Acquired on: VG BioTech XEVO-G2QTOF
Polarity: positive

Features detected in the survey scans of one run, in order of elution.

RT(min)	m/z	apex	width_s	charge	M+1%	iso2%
9.47	110.522	2.7e2	1	-	-	-
9.48	154.988	2.9e2	2	-	-	-
9.48	223.990	2.7e2	1	-	-	-
9.48	154.991	3.7e2	0	-	-	-
9.48	186.981	2.9e2	1	-	-	-
9.49	143.959	2.7e2	1	-	-	-
9.50	141.959	4.1e2	6	-	-	-
9.50	186.983	3.4e2	1	-	-	-
9.51	182.991	3.0e2	1	-	-	-
9.51	131.532	2.8e2	1	-	-	-
9.51	171.151	2.7e2	2	-	-	-
9.52	223.988	3.1e2	3	-	-	-
9.52	100.509	2.6e2	3	-	-	-
9.54	182.962	3.0e2	2	-	-	-
9.54	131.534	2.6e2	2	-	-	-
9.55	140.994	3.7e2	1	-	-	-
9.55	158.004	3.2e2	3	-	-	-
9.56	182.984	3.9e2	7	-	-	-
9.57	112.515	2.8e2	1	-	-	-
9.57	110.520	3.0e2	1	-	-	-
9.57	327.082	2.6e2	1	-	-	-
9.58	186.983	4.1e2	5	-	-	-
9.58	186.979	4.3e2	1	-	-	-
9.58	100.509	3.1e2	1	-	-	-
9.59	154.990	2.9e2	1	-	-	-
9.59	156.989	2.7e2	1	-	-	-
9.60	131.533	2.8e2	1	-	-	-
9.60	141.960	3.9e2	1	-	-	-
9.61	112.519	5.3e2	3	-	-	-
9.61	199.990	3.5e2	0	-	-	-
9.62	182.962	2.8e2	3	-	-	-
9.63	110.521	2.9e2	1	-	-	-
9.63	195.993	2.9e2	2	-	-	-
9.63	113.016	5.4e2	1	-	-	-
9.64	131.533	2.7e2	0	-	-	-
9.64	154.990	3.7e2	0	-	-	-
9.64	171.149	2.9e2	3	-	-	-
9.65	182.990	3.8e2	1	-	-	-
9.65	113.962	2.7e2	1	-	-	-
9.65	112.521	3.5e2	1	-	-	-
9.65	128.951	2.7e2	1	-	-	-
9.66	182.986	3.7e2	1	-	-	-
9.66	186.957	5.3e2	2	1	15	-
9.66	112.518	4.3e2	2	-	-	-
9.66	223.988	3.4e2	1	-	-	-
9.67	141.961	3.2e2	0	-	-	-
9.67	171.150	2.6e2	2	-	-	-
9.68	130.965	2.8e2	1	-	-	-
9.68	141.957	3.7e2	2	-	-	-
9.68	154.991	3.5e2	2	-	-	-
9.68	111.527	3.0e2	1	-	-	-
9.69	182.985	3.7e2	2	-	-	-
9.70	223.989	3.0e2	2	-	-	-
9.70	154.967	2.7e2	1	-	-	-
9.71	186.957	6.3e2	4	-	-	-
9.71	158.002	3.4e2	1	-	-	-
9.71	112.520	5.7e2	1	-	-	-
9.71	141.984	2.9e2	2	-	-	-
9.72	223.992	3.1e2	2	-	-	-
9.72	113.017	6.5e2	0	-	-	-
9.72	141.961	3.5e2	1	-	-	-
9.72	182.962	3.1e2	4	-	-	-
9.73	182.983	3.6e2	2	-	-	-
9.73	109.522	2.8e2	2	-	-	-
9.74	182.987	3.7e2	1	-	-	-
9.74	141.984	2.9e2	1	-	-	-
9.74	171.152	2.8e2	1	-	-	-
9.75	112.520	5.0e2	1	-	-	-
9.75	112.519	3.5e2	1	-	-	-
9.76	131.534	2.8e2	3	-	-	-
9.76	141.960	3.6e2	1	-	-	-
9.76	182.986	4.2e2	2	-	-	-
9.77	186.982	5.6e2	4	-	-	-
9.77	141.983	3.5e2	2	-	-	-
9.78	182.963	3.4e2	1	-	-	-
9.78	126.974	3.0e2	1	-	-	-
9.78	113.017	5.1e2	3	-	-	-
9.78	223.988	5.0e2	1	-	-	-
9.79	110.520	3.0e2	1	-	-	-
9.79	235.176	2.9e2	1	-	-	-
9.79	163.114	2.9e2	2	-	-	-
9.79	141.958	4.0e2	3	-	-	-
9.80	163.110	3.1e2	3	-	-	-
9.80	131.534	2.8e2	1	-	-	-
9.80	235.170	4.7e2	1	-	-	-
9.80	182.981	2.7e2	1	-	-	-
9.80	205.144	2.6e2	2	-	-	-
9.81	110.522	2.6e2	3	-	-	-
9.81	182.989	3.2e2	1	-	-	-
9.81	219.176	3.6e2	3	-	-	-
9.81	223.988	4.5e2	3	-	-	-
9.82	158.001	3.4e2	2	-	-	-
9.82	154.988	3.0e2	0	-	-	-
9.82	235.173	3.2e2	2	-	-	-
9.83	154.991	4.0e2	1	-	-	-
9.84	110.519	3.0e2	0	-	-	-
9.84	141.981	4.0e2	1	-	-	-
9.85	182.985	4.3e2	4	-	-	-
9.86	186.981	5.0e2	6	-	-	-
9.87	182.962	3.5e2	2	-	-	-
